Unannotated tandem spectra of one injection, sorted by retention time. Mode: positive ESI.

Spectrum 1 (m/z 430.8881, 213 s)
208.959 94
210.955 59
318.967 425
320.033 38
320.914 999
322.053 57
341.081 53
342.038 39
343.061 76
413.075 104

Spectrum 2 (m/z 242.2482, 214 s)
149.096 132
169.053 108
171.173 166
197.199 282
198.095 83
200.103 128
200.910 363
214.109 218
224.154 640
225.091 999

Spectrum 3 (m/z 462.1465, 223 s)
330.859 42
333.092 84
363.367 48
395.296 165
417.358 53
418.305 42
444.299 91
445.142 999
452.893 102
454.020 64

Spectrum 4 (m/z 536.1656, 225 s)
147.066 158
149.044 415
221.084 108
281.051 999
299.062 503
326.965 118
341.016 106
344.975 171
359.027 87
415.037 392

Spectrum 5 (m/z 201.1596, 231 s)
74.061 999
102.043 94
123.017 85
138.068 622
156.118 579
168.074 235
171.032 276
173.191 108
183.112 223
184.044 295

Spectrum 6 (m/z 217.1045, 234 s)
113.124 149
128.984 85
154.992 731
155.982 137
157.139 92
171.988 228
173.105 772
189.136 128
199.100 999
200.000 113

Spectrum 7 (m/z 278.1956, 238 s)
137.142 169
149.013 82
163.215 79
205.183 86
215.132 999
234.172 52
243.299 164
251.242 70
260.318 311
261.298 228

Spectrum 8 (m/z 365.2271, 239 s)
142.969 120
159.006 113
161.004 109
225.143 155
225.991 129
234.288 115
307.193 279
319.286 331
347.231 999
348.283 348

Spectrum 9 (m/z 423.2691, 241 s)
215.199 193
283.113 156
335.290 184
343.341 188
361.177 221
363.262 275
369.734 178
405.177 999
406.258 506
414.934 444

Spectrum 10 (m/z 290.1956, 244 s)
169.219 64
227.104 146
231.191 75
244.284 72
245.770 47
249.135 44
255.294 79
258.166 195
272.271 277
273.156 999

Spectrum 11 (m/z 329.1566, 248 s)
122.971 151
136.963 229
181.037 280
183.003 236
195.080 166
197.107 445
250.952 144
252.957 367
255.115 999
269.137 114

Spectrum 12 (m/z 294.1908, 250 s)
167.086 216
179.144 225
193.151 199
252.147 175
259.206 227
273.964 214
277.215 999

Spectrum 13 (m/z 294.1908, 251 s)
101.075 185
123.074 150
220.172 125
231.178 304
236.166 154
249.215 140
259.274 134
276.257 999
277.262 671
294.187 330

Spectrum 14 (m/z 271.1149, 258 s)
113.032 421
123.109 174
137.037 296
139.086 560
141.064 324
171.054 200
183.108 205
197.051 999
239.138 160
253.208 439

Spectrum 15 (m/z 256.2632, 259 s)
123.956 12
140.117 12
168.154 12
195.059 185
196.058 999
197.024 23
210.162 19
224.130 15
238.127 69
239.172 102

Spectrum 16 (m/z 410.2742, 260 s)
98.978 259
123.074 614
141.125 660
157.051 265
295.259 500
329.276 795
346.718 300
365.119 345
392.208 999
393.071 499

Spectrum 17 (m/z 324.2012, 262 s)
201.125 145
225.225 134
236.220 193
249.142 196
265.182 173
279.193 277
288.241 218
289.219 291
306.250 356
307.103 999

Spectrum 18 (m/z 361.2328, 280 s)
179.195 225
197.163 337
211.131 255
220.223 190
255.141 266
280.164 307
300.934 380
303.282 183
316.290 224
343.122 999

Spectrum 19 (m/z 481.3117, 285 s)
157.125 137
351.077 137
369.315 353
384.406 170
387.275 425
405.307 729
421.065 155
423.351 999
437.252 190
463.325 598

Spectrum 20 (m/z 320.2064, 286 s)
113.060 247
128.953 999
139.926 173
176.862 190
186.778 160
256.975 172
262.118 190
264.051 356
278.849 182
286.823 172

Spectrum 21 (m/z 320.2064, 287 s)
113.106 142
123.065 137
227.290 124
261.053 142
264.125 163
275.181 171
285.294 226
302.198 377
303.197 999
304.155 207

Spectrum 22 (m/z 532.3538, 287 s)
146.035 34
191.874 41
319.107 48
361.862 35
375.171 999
431.233 851
487.297 280
508.459 41
527.886 36
532.352 67

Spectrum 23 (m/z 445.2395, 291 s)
137.043 94
181.070 101
195.035 402
253.164 293
311.303 250
313.153 151
371.229 496
385.294 126
428.119 85
429.137 999

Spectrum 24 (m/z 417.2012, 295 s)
255.190 852
269.099 297
285.142 246
287.096 321
297.082 812
329.263 985
372.120 287
381.264 292
399.288 999
400.357 458

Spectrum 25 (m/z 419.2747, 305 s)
166.967 199
169.084 130
213.098 138
275.013 519
293.210 347
334.372 188
367.278 151
374.208 274
401.247 999
402.010 337

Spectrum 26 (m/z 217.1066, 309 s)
110.975 139
129.047 68
135.109 71
155.038 665
159.093 73
173.115 999
175.202 124
189.025 486
199.015 797
200.162 833

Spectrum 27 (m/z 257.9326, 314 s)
138.101 17
197.026 18
199.187 24
201.231 22
212.145 20
223.185 37
226.158 30
239.194 25
240.284 169
241.115 999

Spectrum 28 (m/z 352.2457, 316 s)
94.000 112
222.185 108
229.197 86
292.233 164
293.202 92
294.307 279
316.362 246
333.257 154
334.387 999
335.336 441

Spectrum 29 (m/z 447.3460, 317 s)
84.909 188
99.094 149
141.071 999
289.145 904
307.205 448
363.184 145
387.249 126
429.294 227
430.163 209
431.104 815

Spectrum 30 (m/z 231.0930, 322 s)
158.001 144
170.889 371
172.999 151
175.076 999
187.054 216
198.202 115
199.248 244
203.179 538
213.203 578
214.171 657

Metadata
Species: Homo sapiens
Instrument: LTQ Orbitrap Velos
Time: 7 hours
Method: lipidomics, positive mode
Treatment: icMERS-CoV infection
Material: Calu-3 2B4 cells
Study: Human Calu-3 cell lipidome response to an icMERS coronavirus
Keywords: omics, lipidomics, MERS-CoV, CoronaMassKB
